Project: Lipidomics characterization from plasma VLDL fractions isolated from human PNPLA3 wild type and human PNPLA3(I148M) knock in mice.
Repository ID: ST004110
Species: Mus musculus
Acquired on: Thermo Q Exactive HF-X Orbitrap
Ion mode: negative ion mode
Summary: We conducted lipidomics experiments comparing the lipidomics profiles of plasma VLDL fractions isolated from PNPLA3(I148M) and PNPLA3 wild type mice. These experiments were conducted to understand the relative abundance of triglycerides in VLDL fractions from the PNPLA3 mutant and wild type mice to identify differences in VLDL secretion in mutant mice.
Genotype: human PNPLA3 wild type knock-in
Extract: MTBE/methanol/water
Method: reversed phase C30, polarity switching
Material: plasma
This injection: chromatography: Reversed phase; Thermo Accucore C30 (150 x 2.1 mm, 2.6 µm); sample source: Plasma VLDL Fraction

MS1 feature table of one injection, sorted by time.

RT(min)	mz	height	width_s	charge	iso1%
8.57	634.8812	6.7e4	6	-	-
8.60	299.0979	6.6e4	19	-	-
8.60	229.0081	6.4e4	10	-	-
8.63	616.8695	8.0e4	12	-	-
8.63	230.0414	7.4e4	56	-	-
8.66	248.8303	1.0e5	23	-	-
8.69	590.8976	6.6e4	7	-	-
8.72	247.7949	9.1e4	54	-	-
8.72	231.0483	6.7e4	12	-	-
8.73	762.5361	1.2e5	8	-	-
8.73	236.9298	1.0e5	22	-	-
8.73	325.1844	7.6e4	30	-	-
8.75	242.1765	7.7e4	49	-	-
8.75	343.1240	7.0e4	4	-	-
8.76	245.9890	6.2e4	5	-	-
8.79	253.1448	8.7e4	22	-	-
8.79	838.9484	8.6e4	22	-	-
8.79	230.0414	7.9e4	45	-	-
8.82	262.9895	8.5e4	42	-	-
8.82	634.8797	7.4e4	7	-	-
8.84	610.8427	5.8e4	18	-	-
8.85	346.9972	9.7e4	21	-	-
8.87	378.9187	1.9e5	16	-	-
8.87	267.0679	8.3e4	35	-	-
8.87	384.9485	6.8e4	37	-	-
8.88	492.8558	6.0e4	11	-	-
8.91	249.0142	6.4e4	5	-	-
8.94	237.0756	9.1e4	10	-	-
8.97	249.1166	9.7e4	26	-	-
8.97	840.9469	6.3e4	18	-	-
9.02	582.8821	6.9e4	37	-	-
9.03	353.9547	8.0e4	28	-	-
9.03	294.9538	7.5e4	5	-	-
9.05	224.9443	1.2e5	10	-	-
9.05	372.1139	9.4e4	30	-	-
9.05	393.9431	7.7e4	10	-	-
9.06	248.8295	1.0e5	49	-	-
9.06	540.9232	8.3e4	12	-	-
9.06	590.8975	6.0e4	21	-	-
9.08	304.9143	6.9e4	19	-	-
9.09	330.1119	8.9e4	12	-	-
9.09	756.9460	6.5e4	12	-	-
9.11	249.0097	1.5e5	7	-	-
9.14	249.2144	7.4e4	9	-	-
9.15	550.9450	1.2e5	8	-	-
9.17	236.9295	1.9e5	9	-	-
9.17	250.9805	1.3e5	36	-	-
9.20	299.0979	7.6e4	24	-	-
9.21	325.1843	9.2e4	13	-	-
9.21	367.1353	6.7e4	6	-	-
9.23	472.9361	7.5e4	29	-	-
9.24	208.0725	8.8e4	62	-	-
9.24	249.0142	7.5e4	21	-	-
9.25	396.8917	6.1e4	12	-	-
9.27	652.8288	1.1e5	9	-	-
9.31	262.9895	8.4e4	33	-	-
9.31	735.5815	7.9e4	18	-	-
9.31	353.9546	6.3e4	10	-	-
9.33	248.7299	1.2e5	30	-	-
9.33	249.2141	9.9e4	12	-	-
9.33	346.9976	8.0e4	14	-	-
9.34	224.9445	1.4e5	24	-	-
9.34	514.9213	6.9e4	15	-	-
9.34	688.9569	5.8e4	6	-	-
9.36	500.9063	8.8e4	35	-	-
9.37	249.1194	7.7e4	24	-	-
9.37	598.9219	6.9e4	10	-	-
9.40	219.0983	8.1e4	12	-	-
9.43	331.9730	1.3e5	20	-	-
9.43	384.9484	7.5e4	25	-	-
9.43	343.1241	7.4e4	49	-	-
9.45	249.9638	1.0e5	13	-	-
9.45	229.0501	9.3e4	8	-	-
9.46	362.9416	8.9e4	18	-	-
9.46	294.9539	6.6e4	27	-	-
9.48	249.1171	9.5e4	44	-	-
9.48	304.9146	7.2e4	9	-	-
9.49	267.0678	7.8e4	19	-	-
9.51	610.8426	8.6e4	30	-	-
9.55	244.1139	6.6e4	21	-	-
9.55	492.8559	5.8e4	12	-	-
9.56	330.1120	7.6e4	16	-	-
9.58	233.9308	2.2e5	4	-	-
9.58	250.9804	9.5e4	17	-	-
9.59	311.1690	1.1e5	18	-	-
9.61	582.8825	6.5e4	29	-	-
9.62	249.9639	7.9e4	9	-	-
9.64	640.8104	8.2e4	16	-	-
9.67	838.9482	6.8e4	9	-	-
9.68	248.7298	1.2e5	18	-	-
9.68	249.9640	7.9e4	8	-	-
9.68	346.9973	7.4e4	9	-	-
9.70	652.8280	9.7e4	19	-	-
9.73	550.8806	8.9e4	73	-	-
9.73	248.8268	8.5e4	6	-	-
9.73	472.9359	7.0e4	17	-	-
9.73	253.1447	6.4e4	26	-	-
9.74	325.1843	7.9e4	30	-	-
9.76	642.8069	6.9e4	38	-	-
9.76	688.9577	6.1e4	11	-	-
9.79	229.0502	8.4e4	10	-	-
9.79	343.1237	7.1e4	5	-	-
9.80	243.0604	8.2e4	59	-	-
9.82	814.6022	5.8e4	14	-	-
9.83	466.9448	6.1e4	8	-	-
9.85	610.8426	9.6e4	23	-	-
9.85	249.2142	9.2e4	8	-	-
9.85	236.9295	7.8e4	8	-	-
9.87	367.1351	7.3e4	29	-	-
9.89	267.0679	8.1e4	9	-	-
9.89	840.9454	6.2e4	10	-	-
9.89	492.8560	6.0e4	6	-	-
9.90	248.9280	7.0e4	4	-	-
9.92	624.8591	9.0e4	63	-	-
9.92	249.9638	8.4e4	8	-	-
9.92	229.0505	8.2e4	8	-	-
9.93	726.6453	9.2e4	50	-	-
9.98	343.1239	7.7e4	9	-	-
9.99	838.9474	6.1e4	5	-	-
10.02	249.9638	7.5e4	6	-	-
10.02	472.9359	6.4e4	12	-	-
10.02	458.8951	6.2e4	5	-	-
10.04	249.0095	1.6e5	26	-	-
10.05	248.9370	1.6e5	5	-	-
10.05	236.9297	1.3e5	4	-	-
10.05	212.9789	8.5e4	64	-	-
10.05	285.9092	7.6e4	11	-	-
10.07	248.8303	9.9e4	40	-	-
10.10	838.9486	8.7e4	11	-	-
10.10	500.9066	7.4e4	24	-	-
10.14	250.9804	9.2e4	13	-	-
10.14	249.1194	8.2e4	22	-	-
10.15	224.9429	1.1e5	30	-	-
10.15	330.1119	1.1e5	76	-	-
10.18	582.8825	8.2e4	21	-	-
10.20	353.9548	1.1e5	15	-	-
10.20	249.9639	7.7e4	11	-	-
10.20	652.8284	7.6e4	15	-	-
10.20	582.9088	7.6e4	51	-	-
10.21	769.5720	1.3e5	30	1	45
10.21	552.9424	6.9e4	29	-	-
10.21	230.0413	6.8e4	9	-	-
10.23	540.8575	8.8e4	52	-	-
10.23	249.2143	8.7e4	14	-	-
10.23	542.8541	5.9e4	7	-	-
10.24	262.9896	7.9e4	34	-	-
10.27	702.5880	1.4e5	27	1	41
10.27	688.9579	7.0e4	10	-	-
10.27	227.0279	6.1e4	12	-	-
10.30	372.1275	7.1e4	9	-	-
10.30	212.9649	6.1e4	38	-	-
10.30	735.5818	5.8e4	7	-	-
10.32	658.8195	6.1e4	13	-	-
10.33	458.8947	6.2e4	17	-	-
10.35	249.9636	8.3e4	14	-	-
10.35	482.9574	8.1e4	35	-	-
10.36	247.7948	9.0e4	94	-	-
10.36	536.8639	8.8e4	32	-	-
10.36	642.8072	7.5e4	22	-	-
10.38	726.6455	8.0e4	12	-	-
10.38	472.9358	6.6e4	15	-	-
10.39	248.9493	2.3e5	57	-	-
10.39	224.9432	1.2e5	12	-	-
10.39	376.0681	6.7e4	15	-	-
10.41	250.1602	1.0e5	92	-	-
10.41	311.1691	8.3e4	61	-	-
10.41	230.0413	6.7e4	22	-	-
10.42	248.9368	1.7e5	11	-	-
10.42	294.9538	9.4e4	15	-	-
10.45	249.0396	1.0e5	4	-	-
10.45	552.9432	7.6e4	4	-	-
10.45	325.1844	6.4e4	12	-	-
10.46	242.1765	8.3e4	27	-	-
10.48	640.8103	8.4e4	24	-	-
10.48	393.9434	7.1e4	7	-	-
10.48	219.0984	6.5e4	11	-	-
10.49	243.0604	7.7e4	40	-	-
10.49	616.8694	6.4e4	10	-	-
10.51	248.8327	7.4e4	6	-	-
10.52	845.5901	1.0e5	9	-	-
10.52	236.9298	7.6e4	44	-	-
10.52	237.0756	6.2e4	5	-	-
10.52	688.9574	6.2e4	10	-	-
10.54	225.8969	1.5e5	5	-	-
10.55	455.1511	8.8e4	5	-	-
10.55	500.9062	8.6e4	19	-	-
10.58	764.5511	1.2e5	7	1	69
10.58	249.9639	1.1e5	20	-	-
10.61	208.0725	8.7e4	67	-	-
10.61	346.9975	7.4e4	20	-	-
10.61	658.8200	7.3e4	22	-	-
10.63	848.5450	1.3e5	12	-	-
10.63	262.9895	1.2e5	55	-	-
10.63	726.6453	9.7e4	10	-	-
10.63	278.1109	6.4e4	11	-	-
10.63	357.0645	5.9e4	18	-	-
10.64	245.9889	7.1e4	21	-	-
10.64	219.0983	6.3e4	5	-	-
10.66	267.0679	8.7e4	31	-	-
10.67	838.9485	7.9e4	27	-	-
10.67	439.4159	7.9e4	7	-	-
10.67	253.1446	7.4e4	15	-	-
10.69	249.0144	8.6e4	6	-	-
10.70	353.9546	1.0e5	27	-	-
10.70	248.8311	8.0e4	4	-	-
10.70	317.0967	6.5e4	8	-	-
10.72	688.9581	6.2e4	6	-	-
10.73	652.8286	9.0e4	23	-	-
10.73	472.9360	8.0e4	21	-	-
10.74	304.9142	7.1e4	23	-	-
10.79	550.8802	8.8e4	7	-	-
10.80	250.9805	1.2e5	63	-	-
10.80	362.8759	7.6e4	24	-	-
10.80	285.9093	5.9e4	5	-	-
10.82	316.9482	1.9e5	35	-	-
10.83	384.9484	8.3e4	73	-	-
10.83	403.0932	8.1e4	27	-	-
10.85	446.9063	1.4e5	50	-	-
10.86	727.6002	8.5e4	23	-	-
10.86	582.8818	7.4e4	22	-	-
10.88	249.1166	1.1e5	42	-	-
10.88	652.8290	5.9e4	13	-	-
10.91	230.0413	7.6e4	11	-	-
10.92	249.9638	1.1e5	6	-	-
10.92	372.1275	8.4e4	11	-	-
10.94	688.9574	8.0e4	16	-	-
10.95	249.0232	1.8e5	38	-	-
10.95	875.5647	1.2e5	11	-	-
10.95	339.9045	9.8e4	52	-	-
10.97	248.8280	1.1e5	36	-	-
10.97	550.9451	8.0e4	27	-	-
10.98	362.9413	6.9e4	19	-	-
10.99	249.0098	1.4e5	20	-	-
10.99	248.7295	1.2e5	49	-	-
10.99	552.9423	8.5e4	14	-	-
10.99	484.9551	5.8e4	6	-	-
11.01	249.2140	7.7e4	6	-	-
11.01	249.9637	7.5e4	6	-	-
11.02	824.5463	2.1e5	11	-	-
11.02	610.8424	9.3e4	47	-	-
11.02	774.5305	7.5e4	11	-	-
11.04	466.9446	6.0e4	7	-	-
11.05	248.9367	1.6e5	7	-	-
11.05	224.9475	1.3e5	12	-	-
11.05	250.1603	9.3e4	16	-	-
11.05	353.9546	8.2e4	12	-	-
11.08	838.9480	7.4e4	17	-	-
11.10	304.9143	7.4e4	11	-	-
11.11	458.8947	8.9e4	23	-	-
11.11	376.0676	6.2e4	13	-	-
11.13	658.8198	7.3e4	11	-	-
11.13	300.0816	5.9e4	13	-	-
11.14	229.0500	9.9e4	6	-	-
11.14	702.5876	7.1e4	5	-	-
11.16	249.9639	1.1e5	31	-	-
11.16	249.2145	9.9e4	7	-	-
11.16	642.8070	7.9e4	11	-	-
11.17	287.0983	6.2e4	6	-	-
11.19	568.8927	1.0e5	74	-	-
11.19	472.9359	6.4e4	11	-	-
11.19	301.5251	6.3e4	17	-	-
11.20	224.9430	1.4e5	10	-	-
11.23	733.5513	2.5e5	11	1	38
11.23	249.1175	1.0e5	15	-	-
11.26	369.1029	8.1e4	14	-	-
11.26	403.0931	6.8e4	5	-	-
11.26	355.0872	6.0e4	8	-	-
11.27	224.9469	1.3e5	12	-	-
11.27	357.0642	8.5e4	21	-	-
11.27	500.9062	6.9e4	25	-	-
11.27	317.0963	6.2e4	8	-	-
11.27	300.0814	5.8e4	6	-	-
11.29	237.0755	7.3e4	6	-	-
11.29	443.1513	6.4e4	7	-	-
11.32	384.9484	8.2e4	23	-	-
11.33	242.1765	9.1e4	11	-	-
11.33	550.8801	8.0e4	19	-	-
11.33	249.2141	7.9e4	17	-	-
11.33	838.9485	7.0e4	10	-	-
11.33	231.0481	6.0e4	29	-	-
11.35	362.8756	6.4e4	6	-	-
11.36	236.9297	1.4e5	8	-	-
11.36	314.9094	9.1e4	7	-	-
11.36	735.5826	7.8e4	11	-	-
11.36	802.5518	7.6e4	16	-	-
11.38	778.5691	8.1e4	8	-	-
11.38	253.1446	8.0e4	16	-	-
11.38	372.1273	7.2e4	33	-	-
11.38	500.9066	6.1e4	9	-	-
11.39	393.9435	7.0e4	14	-	-
11.41	247.7947	8.1e4	40	-	-
11.41	550.9450	7.3e4	8	-	-
11.45	536.8639	7.1e4	57	-	-
11.47	484.9550	9.6e4	24	-	-
11.47	658.8201	7.8e4	11	-	-
11.47	280.0897	7.6e4	16	-	-
11.47	230.0413	6.8e4	27	-	-
11.50	350.8675	2.5e5	5	-	-
11.50	233.9309	2.3e5	4	-	-
11.50	562.8737	2.0e5	5	-	-
11.50	224.9445	1.3e5	11	-	-
11.50	314.9093	1.1e5	12	-	-
11.50	229.0507	9.2e4	10	-	-
11.50	249.1175	9.1e4	16	-	-
11.50	814.6012	8.6e4	22	-	-
11.53	317.0967	6.8e4	11	-	-
11.54	237.0755	8.3e4	9	-	-
11.54	466.9445	6.9e4	22	-	-
11.54	550.9448	6.0e4	12	-	-
11.54	300.0815	6.0e4	9	-	-
11.55	616.8700	7.6e4	22	-	-
11.58	253.1446	7.4e4	18	-	-
11.58	355.0871	5.8e4	8	-	-
11.60	602.8530	7.4e4	15	-	-
11.60	534.9313	6.9e4	18	-	-
11.61	610.8422	7.8e4	6	-	-
11.61	262.9896	7.3e4	34	-	-
11.63	248.8287	1.1e5	28	-	-
11.63	403.0929	8.5e4	25	-	-
11.63	642.8076	7.0e4	12	-	-
11.66	833.5200	2.0e5	8	1	56
11.66	242.1765	9.3e4	20	-	-
11.66	325.1843	7.9e4	10	-	-
11.66	443.1512	7.6e4	17	-	-
11.66	552.9422	6.5e4	38	-	-
11.67	249.9639	1.0e5	12	-	-
11.67	301.5251	6.7e4	16	-	-
11.69	550.8801	8.6e4	16	-	-
11.69	346.9974	7.1e4	7	-	-
11.69	353.9548	7.1e4	23	-	-
11.70	248.9493	2.5e5	13	-	-
11.70	840.9451	9.6e4	9	-	-
11.72	304.9144	8.6e4	6	-	-
11.73	249.0098	1.5e5	13	-	-
11.73	257.9394	1.5e5	157	-	-
11.75	294.9539	7.9e4	13	-	-
11.76	756.9450	7.3e4	11	-	-
11.76	582.8818	7.2e4	8	-	-
11.78	224.9470	1.4e5	5	-	-
11.78	331.9730	1.3e5	58	-	-
11.78	472.9362	8.9e4	11	-	-
11.78	859.5346	8.0e4	6	-	-
11.79	237.0756	8.9e4	19	-	-
11.79	287.0984	7.2e4	6	-	-
11.83	224.9442	1.5e5	36	-	-
11.85	840.9473	7.7e4	7	-	-
11.86	350.8677	2.4e5	6	-	-
11.86	311.1691	9.1e4	57	-	-
11.86	219.0983	6.7e4	13	-	-
11.91	250.9806	1.2e5	8	-	-
11.91	688.9577	7.5e4	10	-	-
11.92	788.5461	1.5e5	11	1	62
11.97	280.0899	8.1e4	16	-	-
11.98	353.9547	8.8e4	11	-	-
11.98	384.9483	8.3e4	19	-	-
11.98	262.9895	7.4e4	12	-	-
12.01	331.9731	8.0e4	17	-	-
12.03	812.6295	1.2e5	9	-	-
12.03	642.8074	8.7e4	21	-	-
12.03	701.5848	8.0e4	28	-	-
12.03	453.4316	6.9e4	10	-	-
12.04	658.8201	9.9e4	15	-	-
12.06	452.9231	1.2e5	17	-	-
12.06	610.8428	8.5e4	27	-	-
12.06	514.8937	8.2e4	19	-	-
12.06	582.8827	6.1e4	11	-	-
12.07	339.9046	1.1e5	34	-	-
12.08	248.9493	2.4e5	28	-	-
12.08	814.5626	7.8e4	11	-	-
12.08	248.9326	7.7e4	8	-	-
12.08	358.0865	7.7e4	12	-	-
12.08	346.9971	7.3e4	12	-	-
12.08	748.6105	7.1e4	6	-	-
12.10	249.9637	1.4e5	8	-	-
12.10	587.9066	7.4e4	13	-	-
12.10	231.0484	7.1e4	10	-	-
12.12	590.8978	9.2e4	16	-	-
12.13	237.0756	8.9e4	7	-	-
12.13	616.8699	8.6e4	16	-	-
12.14	248.8268	9.7e4	25	-	-
12.14	362.8760	8.6e4	40	-	-
12.14	315.0821	8.4e4	9	-	-
12.14	357.1529	7.7e4	13	-	-
12.14	638.8139	7.5e4	8	-	-
12.14	301.1149	6.8e4	10	-	-
12.16	574.8846	2.1e5	14	-	-
12.16	799.6106	2.1e5	22	-	-
12.16	815.5568	1.6e5	9	1	45
12.16	552.9427	1.3e5	11	-	-
12.16	582.9092	8.7e4	51	-	-
12.16	314.9093	8.5e4	8	-	-
12.17	622.8618	2.6e5	11	-	-
12.17	249.0083	2.5e5	4	-	-
12.17	618.8679	2.3e5	13	-	-
12.17	538.9268	2.2e5	8	-	-
12.17	608.8461	2.0e5	14	-	-
12.17	536.9292	1.9e5	12	-	-
12.17	550.9452	1.5e5	13	-	-
12.17	212.6402	1.4e5	9	-	-
12.17	243.0604	1.1e5	12	-	-
